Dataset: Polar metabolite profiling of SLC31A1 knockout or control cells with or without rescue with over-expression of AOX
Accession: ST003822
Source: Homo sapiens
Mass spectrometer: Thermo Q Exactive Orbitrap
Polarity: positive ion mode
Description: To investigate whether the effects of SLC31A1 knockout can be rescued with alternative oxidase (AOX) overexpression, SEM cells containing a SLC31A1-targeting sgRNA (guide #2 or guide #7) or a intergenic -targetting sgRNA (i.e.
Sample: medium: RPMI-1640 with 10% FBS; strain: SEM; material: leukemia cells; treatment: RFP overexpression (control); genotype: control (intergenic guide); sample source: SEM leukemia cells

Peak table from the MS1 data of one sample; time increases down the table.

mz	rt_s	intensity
182.190	59	9.6e4
309.040	75	2.2e4
766.557	88	3.3e5
884.538	88	2.1e5
385.273	88	2.0e5
577.517	89	2.4e5
885.541	89	2.2e5
577.308	89	1.8e5
605.549	89	1.7e5
909.541	89	1.5e5
339.288	89	1.5e5
943.412	89	1.5e5
932.618	89	1.4e5
336.325	89	1.3e5
810.523	89	9.8e4
863.556	89	6.9e4
865.571	89	6.7e4
862.551	89	6.7e4
860.534	89	5.6e4
880.583	91	3.2e5
901.339	91	2.1e5
625.515	91	2.0e5
886.394	91	1.9e5
603.534	91	1.8e5
721.502	91	1.7e5
876.552	91	1.7e5
629.545	91	1.6e5
930.604	91	1.6e5
90.064	91	1.5e5
100.509	91	1.3e5
878.564	91	1.1e5
928.587	91	8.8e4
599.503	91	6.3e4
100.621	91	6.2e4
835.527	91	5.0e4
190.050	92	2.6e5
722.506	92	2.4e5
869.365	92	2.3e5
279.159	92	1.7e5
628.190	92	1.7e5
